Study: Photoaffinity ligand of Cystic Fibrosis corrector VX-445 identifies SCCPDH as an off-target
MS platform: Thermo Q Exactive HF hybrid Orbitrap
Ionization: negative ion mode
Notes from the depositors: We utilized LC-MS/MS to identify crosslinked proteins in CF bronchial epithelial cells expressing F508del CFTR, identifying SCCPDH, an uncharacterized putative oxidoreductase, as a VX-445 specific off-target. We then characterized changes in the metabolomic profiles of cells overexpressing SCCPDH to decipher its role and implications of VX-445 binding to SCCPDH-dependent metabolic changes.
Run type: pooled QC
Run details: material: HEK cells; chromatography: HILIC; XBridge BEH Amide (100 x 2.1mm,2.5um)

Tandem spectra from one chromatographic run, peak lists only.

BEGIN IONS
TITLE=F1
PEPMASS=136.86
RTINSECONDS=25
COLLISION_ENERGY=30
136.86 100
136.89 8
92.92 8
79.93 4
51.92 4
73.73 4
53.38 4
78.96 4
END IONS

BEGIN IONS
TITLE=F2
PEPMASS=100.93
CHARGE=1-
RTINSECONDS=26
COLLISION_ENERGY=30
100.93 100
100.97 10
68.92 8
89.71 6
END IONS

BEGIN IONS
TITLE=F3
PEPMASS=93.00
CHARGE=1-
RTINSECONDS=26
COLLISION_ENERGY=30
93.00 100
93.01 20
82.02 10
50.82 8
END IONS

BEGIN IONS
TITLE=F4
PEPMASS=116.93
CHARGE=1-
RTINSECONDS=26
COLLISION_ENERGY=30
116.93 100
99.93 26
117.00 2
85.89 1
79.91 1
97.09 1
93.11 1
END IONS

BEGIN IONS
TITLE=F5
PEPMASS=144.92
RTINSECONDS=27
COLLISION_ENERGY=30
104.99 100
95.74 95
81.00 88
115.92 85
66.56 78
61.82 75
109.26 75
END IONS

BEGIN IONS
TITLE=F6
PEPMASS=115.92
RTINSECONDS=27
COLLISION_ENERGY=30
99.93 100
116.02 32
115.92 19
98.29 18
54.60 15
END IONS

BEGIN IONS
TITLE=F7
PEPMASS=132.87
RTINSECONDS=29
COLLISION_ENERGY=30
132.87 100
84.82 2
97.42 2
91.40 2
84.22 2
52.78 2
END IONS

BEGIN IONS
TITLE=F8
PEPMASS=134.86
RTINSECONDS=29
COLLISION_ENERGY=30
134.86 100
134.89 9
69.91 2
96.62 2
103.80 2
73.18 1
74.46 1
END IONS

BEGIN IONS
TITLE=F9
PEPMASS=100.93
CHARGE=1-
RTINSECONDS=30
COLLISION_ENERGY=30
100.93 100
100.97 10
101.09 7
91.23 6
51.50 6
64.29 6
END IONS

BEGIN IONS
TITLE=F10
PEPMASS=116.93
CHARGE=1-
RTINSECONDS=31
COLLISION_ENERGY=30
116.93 100
99.93 28
116.99 1
END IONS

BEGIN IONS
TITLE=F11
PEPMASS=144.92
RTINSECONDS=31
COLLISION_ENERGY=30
115.92 100
105.00 65
100.95 46
88.66 44
65.52 38
END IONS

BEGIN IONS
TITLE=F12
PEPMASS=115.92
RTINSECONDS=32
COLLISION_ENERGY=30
99.93 100
116.02 31
89.01 29
101.93 16
101.64 15
58.76 15
END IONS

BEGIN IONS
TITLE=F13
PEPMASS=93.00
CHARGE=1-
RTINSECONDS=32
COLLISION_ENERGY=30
93.00 100
93.01 20
65.01 14
64.02 12
86.16 12
93.12 12
END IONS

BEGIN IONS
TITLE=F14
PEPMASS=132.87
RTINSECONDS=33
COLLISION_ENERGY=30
132.87 100
63.04 2
61.16 2
127.77 2
80.97 2
59.89 2
58.03 2
84.63 2
END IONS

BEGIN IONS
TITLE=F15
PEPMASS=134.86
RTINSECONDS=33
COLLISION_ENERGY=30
134.86 100
134.89 10
62.06 2
94.99 2
90.03 2
55.61 2
63.86 2
53.34 2
57.05 1
END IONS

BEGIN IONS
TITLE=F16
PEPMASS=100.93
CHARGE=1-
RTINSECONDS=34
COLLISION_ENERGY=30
100.93 100
100.93 13
100.90 7
82.08 6
END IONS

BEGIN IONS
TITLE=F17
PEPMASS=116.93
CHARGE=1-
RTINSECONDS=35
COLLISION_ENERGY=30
116.93 100
99.93 25
116.99 1
112.91 1
END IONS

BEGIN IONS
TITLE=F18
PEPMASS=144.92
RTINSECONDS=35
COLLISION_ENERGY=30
115.92 100
75.37 37
76.62 36
60.73 35
END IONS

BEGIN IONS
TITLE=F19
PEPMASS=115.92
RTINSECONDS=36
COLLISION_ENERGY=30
99.93 100
89.01 22
103.34 14
86.93 14
73.27 13
END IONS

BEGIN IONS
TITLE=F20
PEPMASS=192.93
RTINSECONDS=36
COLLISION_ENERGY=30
192.99 100
90.93 80
193.01 29
193.09 25
136.26 21
158.89 20
136.29 19
70.60 19
138.16 19
71.82 17
END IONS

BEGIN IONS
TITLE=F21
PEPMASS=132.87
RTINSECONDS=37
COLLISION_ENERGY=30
132.87 100
115.73 2
74.20 2
75.18 2
57.15 2
END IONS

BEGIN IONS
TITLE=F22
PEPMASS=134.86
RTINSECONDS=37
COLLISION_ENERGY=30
134.86 100
134.89 11
91.06 2
78.10 2
62.86 2
55.61 1
END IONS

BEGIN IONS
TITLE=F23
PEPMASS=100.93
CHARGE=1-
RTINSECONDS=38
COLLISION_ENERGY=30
100.93 100
100.90 8
73.34 7
54.42 6
57.97 6
77.89 6
END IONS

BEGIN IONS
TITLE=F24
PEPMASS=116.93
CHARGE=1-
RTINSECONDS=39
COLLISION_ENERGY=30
116.93 100
99.93 26
END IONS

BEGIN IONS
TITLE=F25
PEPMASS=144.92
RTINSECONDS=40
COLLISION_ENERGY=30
115.92 100
100.93 59
105.00 58
97.99 49
84.97 49
79.72 47
79.63 46
118.72 44
END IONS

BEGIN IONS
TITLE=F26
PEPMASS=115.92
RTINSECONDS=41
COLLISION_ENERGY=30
99.93 100
89.01 25
50.92 14
END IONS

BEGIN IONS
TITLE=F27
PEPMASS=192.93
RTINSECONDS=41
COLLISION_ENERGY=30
192.99 100
90.93 57
193.09 37
142.45 18
136.77 18
180.11 18
53.55 17
131.75 16
83.15 15
END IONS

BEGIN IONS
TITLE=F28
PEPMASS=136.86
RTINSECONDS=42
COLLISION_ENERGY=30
136.86 100
136.89 14
92.92 11
76.09 5
94.40 4
50.44 4
66.94 4
END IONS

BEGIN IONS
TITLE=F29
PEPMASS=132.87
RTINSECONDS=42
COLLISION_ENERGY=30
132.87 100
52.48 2
76.26 2
132.99 2
58.42 2
END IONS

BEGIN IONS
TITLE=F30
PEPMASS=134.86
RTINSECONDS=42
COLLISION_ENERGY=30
134.86 100
134.89 8
55.67 2
50.62 2
97.30 2
70.05 2
67.34 1
69.17 1
63.55 1
END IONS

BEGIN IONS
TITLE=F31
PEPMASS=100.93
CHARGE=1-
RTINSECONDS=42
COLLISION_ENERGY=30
100.93 100
84.81 7
93.00 7
79.42 7
60.11 7
56.59 7
END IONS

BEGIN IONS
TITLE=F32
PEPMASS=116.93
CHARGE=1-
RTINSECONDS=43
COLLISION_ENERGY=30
116.93 100
99.93 26
117.00 1
END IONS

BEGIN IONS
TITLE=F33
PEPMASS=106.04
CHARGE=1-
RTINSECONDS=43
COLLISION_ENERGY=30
106.04 100
65.01 45
END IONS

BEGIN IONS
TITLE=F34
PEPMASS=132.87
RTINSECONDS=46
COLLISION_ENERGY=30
132.87 100
71.93 2
54.98 2
60.34 1
END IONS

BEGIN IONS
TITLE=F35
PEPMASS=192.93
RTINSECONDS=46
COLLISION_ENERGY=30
192.99 100
90.93 61
193.09 19
173.00 17
106.33 17
115.26 16
108.56 16
50.39 15
62.37 15
62.07 15
END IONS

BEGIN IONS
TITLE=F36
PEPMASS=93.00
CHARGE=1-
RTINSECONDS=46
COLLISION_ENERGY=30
93.00 100
93.01 23
65.01 19
82.96 14
59.61 13
75.86 11
78.40 11
END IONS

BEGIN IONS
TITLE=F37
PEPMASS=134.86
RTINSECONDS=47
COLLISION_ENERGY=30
134.86 100
134.89 5
67.00 2
84.46 2
72.66 2
83.65 2
END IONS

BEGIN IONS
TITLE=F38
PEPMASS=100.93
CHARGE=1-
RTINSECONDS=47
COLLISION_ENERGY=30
100.93 100
100.93 14
62.60 10
77.78 9
84.49 8
END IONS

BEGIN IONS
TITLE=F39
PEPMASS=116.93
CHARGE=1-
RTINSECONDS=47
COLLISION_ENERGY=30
116.93 100
99.93 25
116.99 2
100.93 1
54.12 1
66.51 1
71.93 1
END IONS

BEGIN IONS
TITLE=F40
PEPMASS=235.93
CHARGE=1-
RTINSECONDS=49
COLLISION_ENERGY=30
103.92 100
219.28 70
209.64 61
50.04 57
90.47 56
61.82 51
END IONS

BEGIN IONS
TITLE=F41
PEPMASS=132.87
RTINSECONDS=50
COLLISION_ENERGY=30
132.87 100
105.35 2
60.87 2
83.51 2
55.22 2
51.29 2
END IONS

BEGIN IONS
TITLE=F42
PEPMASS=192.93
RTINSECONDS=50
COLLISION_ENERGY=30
90.93 100
192.99 96
153.00 27
89.58 26
117.27 21
164.32 18
91.06 18
END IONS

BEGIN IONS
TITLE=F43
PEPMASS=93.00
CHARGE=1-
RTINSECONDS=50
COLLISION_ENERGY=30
93.00 100
93.01 21
65.01 13
60.31 10
66.13 10
93.17 9
END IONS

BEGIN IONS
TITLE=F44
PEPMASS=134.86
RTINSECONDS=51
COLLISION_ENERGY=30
134.86 100
134.89 3
67.00 2
59.49 2
61.93 1
55.53 1
56.70 1
89.94 1
81.17 1
50.24 1
END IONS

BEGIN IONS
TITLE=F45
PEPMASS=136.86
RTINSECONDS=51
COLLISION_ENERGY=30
136.86 100
92.92 8
108.90 6
103.13 4
52.64 4
107.77 4
67.24 4
94.20 3
62.60 3
END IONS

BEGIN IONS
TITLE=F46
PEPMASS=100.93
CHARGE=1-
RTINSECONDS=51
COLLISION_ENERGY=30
100.93 100
60.29 11
END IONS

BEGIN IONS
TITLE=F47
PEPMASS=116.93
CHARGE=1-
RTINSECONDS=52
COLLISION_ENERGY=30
116.93 100
99.93 24
88.60 1
116.99 1
64.96 1
END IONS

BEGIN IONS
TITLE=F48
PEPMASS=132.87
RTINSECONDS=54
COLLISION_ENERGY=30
132.87 100
86.70 2
64.72 2
85.36 2
65.08 1
END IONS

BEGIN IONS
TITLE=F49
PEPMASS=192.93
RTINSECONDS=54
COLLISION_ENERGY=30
90.93 100
192.99 100
173.00 32
136.72 19
103.88 18
END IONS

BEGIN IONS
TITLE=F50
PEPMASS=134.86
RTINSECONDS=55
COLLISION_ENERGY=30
134.86 100
134.89 5
51.62 1
56.06 1
75.98 1
61.05 1
55.33 1
END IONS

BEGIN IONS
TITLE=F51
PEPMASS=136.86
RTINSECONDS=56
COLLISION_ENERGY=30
136.86 100
108.90 7
92.92 7
136.96 5
60.60 4
136.89 4
80.15 4
70.03 4
END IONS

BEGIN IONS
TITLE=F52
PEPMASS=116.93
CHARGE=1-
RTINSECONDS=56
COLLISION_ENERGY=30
116.93 100
99.93 26
100.93 1
102.92 1
81.86 1
71.33 1
END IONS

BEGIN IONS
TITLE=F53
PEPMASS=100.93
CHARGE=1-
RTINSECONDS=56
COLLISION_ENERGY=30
100.93 100
65.65 12
63.24 11
55.55 10
END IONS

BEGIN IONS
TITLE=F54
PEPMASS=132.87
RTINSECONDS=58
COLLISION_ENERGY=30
132.87 100
101.07 2
73.23 2
55.63 2
71.00 1
END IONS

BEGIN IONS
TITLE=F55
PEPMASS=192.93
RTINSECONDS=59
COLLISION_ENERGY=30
192.99 100
90.93 59
193.09 36
193.01 22
73.45 21
75.89 21
102.93 21
120.38 21
58.22 19
115.00 18
END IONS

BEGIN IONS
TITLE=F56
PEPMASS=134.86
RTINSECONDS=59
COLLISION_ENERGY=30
134.86 100
134.89 4
132.08 2
83.20 1
134.53 1
125.59 1
50.49 1
83.50 1
102.99 1
END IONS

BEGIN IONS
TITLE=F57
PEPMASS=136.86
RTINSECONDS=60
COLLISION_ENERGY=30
136.86 100
108.90 11
92.92 6
136.89 5
134.98 5
91.49 4
100.93 4
50.52 4
63.77 4
END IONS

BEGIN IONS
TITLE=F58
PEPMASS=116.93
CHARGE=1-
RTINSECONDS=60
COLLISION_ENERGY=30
116.93 100
99.93 27
117.00 1
73.03 1
78.00 1
56.43 1
58.58 1
58.16 1
END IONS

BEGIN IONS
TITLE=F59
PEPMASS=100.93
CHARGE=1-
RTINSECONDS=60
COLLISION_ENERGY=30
100.93 100
100.90 13
50.63 12
END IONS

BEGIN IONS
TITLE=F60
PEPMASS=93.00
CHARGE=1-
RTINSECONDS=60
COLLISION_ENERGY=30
93.00 100
93.01 24
65.01 12
67.06 12
74.53 12
61.87 11
56.59 10
END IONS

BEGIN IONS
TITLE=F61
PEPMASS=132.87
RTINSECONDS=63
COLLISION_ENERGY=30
132.87 100
89.59 2
85.38 2
124.67 2
56.60 2
125.24 2
73.63 1
55.44 1
END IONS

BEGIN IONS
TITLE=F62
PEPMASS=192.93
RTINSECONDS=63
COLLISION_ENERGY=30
192.99 100
90.93 85
193.09 29
177.36 21
68.33 20
153.75 19
61.50 17
END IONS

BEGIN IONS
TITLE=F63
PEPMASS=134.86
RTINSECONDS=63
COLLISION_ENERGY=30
134.86 100
134.89 4
124.55 2
60.17 2
109.70 1
59.54 1
66.96 1
END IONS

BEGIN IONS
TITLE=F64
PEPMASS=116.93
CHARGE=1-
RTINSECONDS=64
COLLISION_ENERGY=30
116.93 100
99.93 25
78.82 1
51.75 1
50.65 1
70.26 1
74.56 1
END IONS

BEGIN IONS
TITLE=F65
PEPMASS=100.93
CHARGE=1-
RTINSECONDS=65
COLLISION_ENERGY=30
100.93 100
100.90 11
67.64 10
50.53 10
65.35 9
END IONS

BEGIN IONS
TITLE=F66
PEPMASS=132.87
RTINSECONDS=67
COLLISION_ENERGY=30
132.87 100
94.48 2
107.33 2
66.15 2
52.14 2
59.25 1
END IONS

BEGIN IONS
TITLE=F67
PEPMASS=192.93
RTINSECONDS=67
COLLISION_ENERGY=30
192.99 100
90.93 81
193.09 21
83.36 19
54.93 19
79.82 19
132.99 18
111.25 18
151.33 18
165.00 18
END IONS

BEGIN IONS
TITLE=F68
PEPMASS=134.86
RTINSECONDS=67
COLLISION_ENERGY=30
134.86 100
134.89 6
74.25 2
58.33 2
66.31 1
END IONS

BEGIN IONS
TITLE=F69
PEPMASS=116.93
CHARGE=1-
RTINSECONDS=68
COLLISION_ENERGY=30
116.93 100
99.93 28
116.99 2
103.42 1
87.12 1
END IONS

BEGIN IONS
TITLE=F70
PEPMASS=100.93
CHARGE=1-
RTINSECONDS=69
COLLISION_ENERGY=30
100.93 100
100.90 16
101.02 12
85.53 11
END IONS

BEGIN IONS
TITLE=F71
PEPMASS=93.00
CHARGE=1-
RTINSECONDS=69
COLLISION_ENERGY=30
93.00 100
65.01 17
END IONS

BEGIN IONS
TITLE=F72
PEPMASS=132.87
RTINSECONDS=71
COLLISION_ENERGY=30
132.87 100
65.84 2
62.33 2
END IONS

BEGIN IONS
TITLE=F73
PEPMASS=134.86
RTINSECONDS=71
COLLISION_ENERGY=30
134.86 100
134.89 5
78.17 2
66.05 2
89.99 2
75.12 2
107.37 2
91.94 2
119.63 2
118.72 2
END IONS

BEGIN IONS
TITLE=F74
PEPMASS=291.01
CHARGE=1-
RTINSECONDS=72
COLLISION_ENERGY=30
290.98 100
187.00 54
204.99 34
166.99 26
207.00 25
250.99 24
271.00 19
84.43 19
117.76 18
91.21 17
END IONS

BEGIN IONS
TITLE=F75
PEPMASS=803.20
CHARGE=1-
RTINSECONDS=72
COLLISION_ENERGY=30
223.03 100
165.04 69
149.01 34
91.02 30
239.06 27
74.99 6
380.59 6
68.74 6
304.79 5
93.00 5
END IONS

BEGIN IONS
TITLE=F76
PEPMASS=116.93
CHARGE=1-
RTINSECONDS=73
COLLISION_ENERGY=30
116.93 100
99.93 26
116.99 2
70.87 1
72.86 1
66.39 1
72.79 1
70.77 1
61.72 1
114.90 1
END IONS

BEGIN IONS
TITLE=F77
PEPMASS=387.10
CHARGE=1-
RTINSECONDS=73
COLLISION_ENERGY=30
208.59 100
386.99 78
243.00 33
340.84 31
158.52 29
366.98 28
95.96 27
322.58 27
156.93 26
91.12 25
END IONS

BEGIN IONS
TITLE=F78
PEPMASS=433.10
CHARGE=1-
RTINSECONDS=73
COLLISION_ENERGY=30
284.97 100
433.01 52
283.00 15
122.10 13
106.82 12
288.99 12
189.80 12
124.31 12
90.70 12
120.98 11
END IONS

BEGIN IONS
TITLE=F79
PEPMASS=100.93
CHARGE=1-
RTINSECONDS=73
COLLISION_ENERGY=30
100.93 100
52.00 12
59.85 11
55.85 11
53.46 10
END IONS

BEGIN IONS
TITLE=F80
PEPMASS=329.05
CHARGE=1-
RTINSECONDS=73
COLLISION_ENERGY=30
329.05 100
309.04 85
96.99 83
231.01 73
155.01 68
105.02 51
175.02 47
211.01 45
152.98 42
95.00 20
END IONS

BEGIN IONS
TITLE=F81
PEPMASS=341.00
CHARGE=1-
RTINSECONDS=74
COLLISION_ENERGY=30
340.98 100
216.99 62
237.00 38
224.86 26
259.07 22
305.14 22
341.20 20
69.52 18
136.80 18
END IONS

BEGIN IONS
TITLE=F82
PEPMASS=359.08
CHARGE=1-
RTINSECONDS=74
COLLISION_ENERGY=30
359.00 100
342.96 51
254.99 22
209.75 16
338.99 12
268.94 11
290.99 11
358.69 11
151.55 11
194.09 10
END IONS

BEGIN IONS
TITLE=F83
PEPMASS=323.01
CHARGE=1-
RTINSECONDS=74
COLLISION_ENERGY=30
322.99 100
199.00 91
302.99 66
219.01 64
282.98 47
178.99 38
316.65 38
308.55 35
275.00 34
124.85 33
END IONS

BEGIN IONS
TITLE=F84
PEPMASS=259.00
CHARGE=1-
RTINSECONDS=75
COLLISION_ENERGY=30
175.00 100
154.99 96
238.99 90
259.00 60
73.96 36
218.99 34
147.01 33
66.36 32
69.57 28
END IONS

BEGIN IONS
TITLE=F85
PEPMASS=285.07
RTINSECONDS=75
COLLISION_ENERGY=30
284.97 100
268.94 26
244.98 17
264.99 16
216.99 8
285.21 7
266.96 5
178.99 5
180.99 4
174.02 4
END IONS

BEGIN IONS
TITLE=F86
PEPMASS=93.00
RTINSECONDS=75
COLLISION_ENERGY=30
93.00 100
65.01 8
54.58 7
60.68 7
END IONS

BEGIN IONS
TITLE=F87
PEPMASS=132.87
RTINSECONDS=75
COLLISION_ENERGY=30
132.87 100
82.56 4
92.94 4
83.12 4
70.11 3
55.85 3
70.09 3
118.90 3
71.03 3
63.46 3
END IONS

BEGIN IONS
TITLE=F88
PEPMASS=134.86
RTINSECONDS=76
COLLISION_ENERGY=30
134.86 100
134.89 13
67.33 4
67.00 4
122.09 3
94.99 3
85.27 3
111.46 3
104.76 3
END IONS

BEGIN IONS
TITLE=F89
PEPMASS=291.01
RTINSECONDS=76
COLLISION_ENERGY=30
290.98 100
187.00 62
207.00 37
204.99 24
250.99 22
161.62 18
123.62 17
274.63 16
92.14 16
172.03 16
END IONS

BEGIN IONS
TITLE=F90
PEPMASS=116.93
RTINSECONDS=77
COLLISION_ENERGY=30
116.93 100
99.93 25
117.00 3
67.00 1
56.45 1
66.74 1
59.46 1
92.50 1
END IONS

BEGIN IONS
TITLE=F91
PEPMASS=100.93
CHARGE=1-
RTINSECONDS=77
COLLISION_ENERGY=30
100.93 100
58.03 24
56.41 17
79.41 16
98.38 15
END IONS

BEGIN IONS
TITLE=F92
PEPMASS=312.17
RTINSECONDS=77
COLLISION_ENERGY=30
312.17 100
184.01 4
183.01 4
50.17 1
89.23 1
235.85 1
58.06 1
50.98 1
182.99 1
END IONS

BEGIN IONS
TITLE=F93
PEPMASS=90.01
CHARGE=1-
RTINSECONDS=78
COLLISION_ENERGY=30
90.01 100
90.03 1
END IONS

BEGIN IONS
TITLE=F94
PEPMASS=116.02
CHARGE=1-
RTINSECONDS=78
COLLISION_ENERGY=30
116.02 100
89.01 94
65.01 64
90.01 30
86.98 3
62.90 3
62.79 3
52.06 3
99.46 3
END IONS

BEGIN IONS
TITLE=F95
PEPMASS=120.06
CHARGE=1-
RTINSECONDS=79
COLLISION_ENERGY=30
120.06 100
79.03 9
65.01 8
120.02 4
93.01 2
105.03 1
77.01 1
92.03 1
78.04 1
50.00 1
END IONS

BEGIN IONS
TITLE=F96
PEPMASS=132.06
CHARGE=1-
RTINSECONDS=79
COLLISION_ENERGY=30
91.03 100
132.06 95
67.03 71
105.05 36
65.01 34
81.05 18
50.00 16
132.04 15
90.03 15
64.02 12
END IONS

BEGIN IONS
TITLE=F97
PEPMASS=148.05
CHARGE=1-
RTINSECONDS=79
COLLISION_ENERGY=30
148.05 100
65.01 61
106.04 61
66.00 57
82.04 53
78.34 38
57.99 34
60.02 31
53.23 30
63.52 30
END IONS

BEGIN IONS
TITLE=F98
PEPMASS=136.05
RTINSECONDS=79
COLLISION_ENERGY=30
81.88 100
87.00 89
69.18 87
76.34 82
END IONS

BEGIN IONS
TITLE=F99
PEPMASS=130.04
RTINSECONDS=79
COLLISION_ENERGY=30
130.04 100
69.94 35
123.84 33
97.52 32
78.95 32
56.22 30
END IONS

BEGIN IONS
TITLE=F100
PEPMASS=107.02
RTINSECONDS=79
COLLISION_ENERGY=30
65.01 100
107.04 66
107.04 52
66.00 16
64.02 7
64.01 7
66.02 7
66.01 4
51.08 4
END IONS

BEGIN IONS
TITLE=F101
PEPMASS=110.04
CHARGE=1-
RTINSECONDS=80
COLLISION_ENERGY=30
68.01 100
66.01 66
65.01 26
83.08 19
82.04 18
60.37 17
END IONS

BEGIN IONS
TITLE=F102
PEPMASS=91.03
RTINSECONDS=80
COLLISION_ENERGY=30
91.03 100
50.00 32
74.99 28
66.55 17
62.53 16
57.23 16
END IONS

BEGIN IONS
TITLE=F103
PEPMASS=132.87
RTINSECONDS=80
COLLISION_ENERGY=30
132.87 100
127.28 5
79.45 4
67.68 4
END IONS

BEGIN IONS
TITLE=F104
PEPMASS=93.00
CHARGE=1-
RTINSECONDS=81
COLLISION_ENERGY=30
93.00 100
93.01 48
65.01 28
50.33 8
END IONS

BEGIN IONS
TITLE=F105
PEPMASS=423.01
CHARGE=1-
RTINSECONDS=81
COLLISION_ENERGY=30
358.99 100
278.98 92
298.99 92
362.99 67
423.00 63
391.25 57
107.74 45
77.74 43
127.28 43
73.33 41
END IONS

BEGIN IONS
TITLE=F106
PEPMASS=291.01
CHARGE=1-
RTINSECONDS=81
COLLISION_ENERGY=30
290.98 100
187.00 65
207.01 44
166.99 33
204.99 29
250.99 25
256.67 24
154.85 23
147.66 22
95.60 20
END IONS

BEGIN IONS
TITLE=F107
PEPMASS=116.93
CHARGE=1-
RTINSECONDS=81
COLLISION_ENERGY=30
116.93 100
99.93 25
117.00 2
67.37 1
116.81 1
97.06 1
63.87 1
58.36 1
103.59 1
59.86 1
END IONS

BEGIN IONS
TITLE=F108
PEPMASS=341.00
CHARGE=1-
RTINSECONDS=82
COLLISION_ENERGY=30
340.99 100
216.99 73
341.19 73
237.00 66
280.99 52
312.84 41
321.00 38
61.54 35
60.34 34
END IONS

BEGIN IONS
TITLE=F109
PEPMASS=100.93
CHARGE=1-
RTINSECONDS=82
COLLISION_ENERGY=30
100.93 100
100.93 21
100.90 18
65.73 12
54.21 12
93.23 11
70.27 11
END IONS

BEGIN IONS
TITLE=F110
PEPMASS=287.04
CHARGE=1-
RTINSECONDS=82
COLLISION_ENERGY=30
287.22 100
266.99 82
247.00 36
286.97 27
287.19 27
182.99 27
287.00 26
226.99 24
206.99 21
117.00 19
END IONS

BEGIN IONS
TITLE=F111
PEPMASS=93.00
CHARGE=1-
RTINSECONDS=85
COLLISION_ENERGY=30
93.00 100
93.01 14
70.30 10
65.50 9
58.61 8
END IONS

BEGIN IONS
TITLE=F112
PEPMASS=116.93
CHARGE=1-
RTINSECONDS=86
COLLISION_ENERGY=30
116.93 100
99.93 25
117.00 3
99.65 2
87.14 1
64.22 1
80.53 1
83.25 1
END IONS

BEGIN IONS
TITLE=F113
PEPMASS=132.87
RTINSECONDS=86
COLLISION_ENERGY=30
132.87 100
88.50 6
80.46 6
52.20 5
78.21 5
END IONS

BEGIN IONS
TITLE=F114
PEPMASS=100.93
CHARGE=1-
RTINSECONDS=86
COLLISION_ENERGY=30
100.93 100
92.43 12
57.39 11
79.44 11
63.28 10
50.76 10
END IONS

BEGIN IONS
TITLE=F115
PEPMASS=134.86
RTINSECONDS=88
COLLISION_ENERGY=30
134.86 100
134.89 8
67.00 4
64.24 3
69.52 3
83.39 3
END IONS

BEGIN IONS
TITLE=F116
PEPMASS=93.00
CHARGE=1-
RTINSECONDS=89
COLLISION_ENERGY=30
93.00 100
65.01 17
87.08 12
71.25 10
59.17 10
END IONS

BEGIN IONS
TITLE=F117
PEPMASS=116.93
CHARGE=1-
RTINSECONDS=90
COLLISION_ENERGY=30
116.93 100
99.93 26
117.00 2
101.16 2
75.75 2
78.63 2
END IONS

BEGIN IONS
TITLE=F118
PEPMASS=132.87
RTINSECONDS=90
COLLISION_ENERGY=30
132.87 100
97.51 3
112.38 2
54.66 2
75.54 2
64.26 2
END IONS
